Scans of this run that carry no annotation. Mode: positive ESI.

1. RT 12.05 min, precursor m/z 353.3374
         m/z  intensidade
     232.022         1000
     233.070          552
     347.366          456
     335.191          390
     194.865          381
     164.990          377
     305.147          298
     184.928          207
     264.147          181
     262.990          168
     334.928          160
     177.020          160
     279.209          129
     268.959          114
     240.865          102
     333.802           85

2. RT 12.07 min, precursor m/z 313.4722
         m/z  intensidade
     257.135         1000
     109.106          908
     123.093          598
     137.076          405
     103.030          271
     149.161          232
     275.204          189
     210.959          164
     165.075          159
     296.233          143
     238.772          133
     135.053          118
     296.804          107
     166.991          103
     268.084           99
     107.044           99
     255.115           93
     209.062           91

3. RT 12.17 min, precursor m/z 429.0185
         m/z  intensidade
     411.132         1000
     383.189          385
     287.054          350
     285.067          191
     393.103          186
     241.113          180
     365.183          135
     303.054           98
     269.110           98
     305.113           75
     341.097           64
     313.084           58
     412.076           55
     327.149           53
     257.054           45
     251.029           43

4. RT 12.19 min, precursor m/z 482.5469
         m/z  intensidade
     423.100         1000
     355.046          588
     466.141          216
     465.082          199
     357.066          191
     356.050          151
     451.097          118
     463.073           99
     358.014           62
     371.051           51
     411.045           47
     381.148           46
     406.988           42
     312.981           41

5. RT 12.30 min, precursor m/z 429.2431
         m/z  intensidade
     409.143         1000
     411.126          417
     410.161          373
     287.044          138
     383.200          121
     285.076          119
     393.094           82
     391.117           64
     412.075           60
     241.078           55
     365.155           54
     303.055           42

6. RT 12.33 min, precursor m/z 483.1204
         m/z  intensidade
     355.055         1000
     465.077          849
     357.045          310
     466.089          299
     356.100          273
     409.010          269
     469.193          249
     463.085          198
     283.038          182
     407.034          169
     272.178          153
     423.107          115
     451.093           86
     309.992           80
     464.114           75
     439.191           66
     325.104           60
     407.948           56

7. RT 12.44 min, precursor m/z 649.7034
         m/z  intensidade
     296.197         1000
     396.037          277
     326.278          177
     297.196          170
     397.044          160
     353.163          125
     631.665          107
     324.175          107
     647.489          106
     308.179           96
     630.446           62

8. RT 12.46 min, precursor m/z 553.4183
         m/z  intensidade
     537.270         1000
     418.981          994
     327.045          979
     494.996          666
     535.277          343
     536.286          333
     396.073          291
     420.004          212
     458.946          198
     534.633          188
     507.217          163
     534.203          152
     533.281          141
     533.739          140
     452.856          138
     289.083          136
     513.081          130
     370.970          127

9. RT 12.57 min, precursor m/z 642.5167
         m/z  intensidade
     394.008         1000
     409.978          670
     625.337          645
     524.084          460
     324.021          409
     346.997          334
     381.007          332
     351.945          250
     364.026          163
     381.975          159
     410.967          152
     626.363          136
     525.112          117
     351.030          106
     510.057           89
     350.108           86
     394.986           83
     415.168           77

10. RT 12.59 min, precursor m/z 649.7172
         m/z  intensidade
     296.222         1000
     647.452          325
     324.203          160
     297.199          157
     353.214          149
     326.173          138
     631.561           90
     396.091           66
     308.226           59
     397.050           58
     629.341           50
     632.667           49

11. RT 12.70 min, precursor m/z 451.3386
         m/z  intensidade
     433.083         1000
     409.978          696
     405.208          488
     433.985          355
     410.914          322
     239.082          285
     286.073          283
     406.177          175
     431.954          170
     423.158          166
     266.928          151
     251.018          140
     226.965          134
     283.175          134
     314.010          116
     209.018          112
     129.077          101
     312.181           93

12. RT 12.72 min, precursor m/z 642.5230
         m/z  intensidade
     393.985         1000
     625.377          933
     410.065          890
     584.217          629
     622.190          552
     381.061          510
     624.413          484
     324.005          460
     623.370          459
     311.101          416
     310.002          415
     622.600          389
     528.187          378
     583.297          367
     415.055          351
     351.007          335
     364.064          289
     381.940          251

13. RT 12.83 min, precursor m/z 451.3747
         m/z  intensidade
     435.091         1000
     238.982          815
     431.044          707
     433.179          486
     393.069          452
     312.187          442
     409.961          439
     434.154          432
     312.331          427
     156.960          382
     431.914          373
     167.116          334
     265.042          305
     429.741          288
     250.977          287
     432.165          282
     357.084          259
     192.022          251

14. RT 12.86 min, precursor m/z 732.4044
         m/z  intensidade
     433.134         1000
     449.139          845
     711.476          642
     713.405          627
     434.115          539
     729.419          372
     451.150          342
     319.151          327
     727.522          307
     359.025          270
     450.172          263
     712.424          251
     728.941          243
     695.403          234
     714.356          210
     728.454          207
     393.288          197
     684.356          188

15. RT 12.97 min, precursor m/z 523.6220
         m/z  intensidade
     463.139         1000
     464.129          295
     365.125          238
     403.097          129
     377.114           63
     404.081           59
     366.131           55

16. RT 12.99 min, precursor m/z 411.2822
         m/z  intensidade
     393.143         1000
     325.016          737
     287.039          685
     267.059          581
     391.166          575
     285.041          545
     341.102          340
     315.121          338
     269.098          327
     375.154          309
     241.027          254
     329.106          227
     394.121          218
     327.060          215
     392.067          196
     323.102          192
     313.078          191
     309.070          190

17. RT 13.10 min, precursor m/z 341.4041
         m/z  intensidade
     285.133         1000
     109.037          845
     123.017          843
     111.123          635
     151.146          620
     267.042          377
     187.110          220
     165.027          176
     125.096          171
     117.066          165
     179.125          160
     110.140          148
     303.991          119
     328.116          116
     167.160          116
     177.035          114
     131.039          105
     308.178          103

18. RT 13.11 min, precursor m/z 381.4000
         m/z  intensidade
     295.160         1000
     184.991          649
     252.115          602
     252.966          519
     294.027          519
     296.157          474
     361.965          457
     377.204          351
     170.994          312
     350.210          307
     210.069          301
     297.159          260
     361.155          252
     283.060          223
     309.214          201
     187.114          196
     293.180          167
     117.065          164

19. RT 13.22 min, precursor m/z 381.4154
         m/z  intensidade
     254.078         1000
     363.038          394
     215.053          365
     363.431          323
     295.089          318
     201.865          302
     176.928          302
     171.991          284
     267.022          274
     209.990          260
     133.115          236
     256.990          179
     165.084          164
     285.053          150
     159.115          123
     366.021          122
     196.991          122
     254.896          110

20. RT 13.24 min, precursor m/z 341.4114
         m/z  intensidade
     285.200         1000
     109.086          594
     123.072          280
     173.053          253
     135.060          232
     310.991          192
     266.959          183
     186.164          171
     297.104          147
     153.116          146
     137.127          146
     192.085          123
     112.081          123
     195.022          122
     165.041          120
     125.039          120
     149.123          118
     328.772           98

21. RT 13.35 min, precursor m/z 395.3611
         m/z  intensidade
     311.087         1000
     377.168          966
     269.090          414
     293.109          400
     251.068          327
     378.196          240
     312.094          221
     307.102          197
     325.079          159
     271.088          112
     253.060          106
     297.114           99
     252.086           88
     335.138           82
     241.076           81
     211.111           70
     294.133           69
     283.202           64

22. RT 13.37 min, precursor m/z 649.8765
         m/z  intensidade
     296.203         1000
     297.198          161
     326.141          158
     324.123          142
     353.148          137
     631.610           68
     591.353           43

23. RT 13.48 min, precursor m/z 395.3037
         m/z  intensidade
     377.137         1000
     311.077          717
     293.091          396
     269.056          375
     251.113          232
     375.124          227
     325.106          220
     307.093          174
     378.145          165
     312.050          163
     376.095          147
     297.097          143
     253.035          141
     267.069          121
     241.002          118
     271.071          116
     199.072          115
     335.097           93

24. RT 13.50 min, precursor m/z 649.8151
         m/z  intensidade
     296.227         1000
     326.229          240
     615.336          213
     297.213          172
     353.213          153
     324.172          121
     631.591          100
     308.218           75
     630.324           53

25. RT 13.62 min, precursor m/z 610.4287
         m/z  intensidade
     552.163         1000
     464.073          939
     553.182          293
     465.107          288
     522.152          267
     311.196          257
     378.017          118
     593.313          116
     396.047          113
     591.402           81
     436.049           74
     523.218           66
     379.071           53

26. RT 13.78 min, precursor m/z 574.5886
         m/z  intensidade
     556.436         1000
     538.438          496
     557.487          343
     280.134          260
     276.179          217
     539.357          212
     394.150          141
     259.147          122
     376.184           86
     277.153           61
     510.494           50
     260.091           44

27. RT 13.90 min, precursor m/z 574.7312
         m/z  intensidade
     556.417         1000
     538.394          455
     557.401          372
     280.023          180
     376.254          163
     259.069          156
     539.375          154
     439.024          127
     276.141          121
     394.207          112
     510.427           94
     280.213           90
     555.456           89
     526.401           85
     277.221           84
     554.148           81
     565.181           78
     392.989           67

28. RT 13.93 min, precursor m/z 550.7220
         m/z  intensidade
     298.239         1000
     299.292          192
     264.166          124
     540.770          100
     532.229           78
     531.270           61
     530.429           57
     532.441           55
     541.610           44

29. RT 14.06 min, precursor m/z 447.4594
         m/z  intensidade
     199.969         1000
     172.020          124
     200.992          101
     130.007           55

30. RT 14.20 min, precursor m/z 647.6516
         m/z  intensidade
     645.419         1000
     513.251          148
     418.986           68

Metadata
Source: Fungi
Acquired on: amaZon X
Preparation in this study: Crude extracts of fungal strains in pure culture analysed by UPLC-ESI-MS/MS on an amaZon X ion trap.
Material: crude extract of pure fungal culture
Method: UPLC-ESI-MS/MS, amaZon X
Setting: root endosphere isolate
Title: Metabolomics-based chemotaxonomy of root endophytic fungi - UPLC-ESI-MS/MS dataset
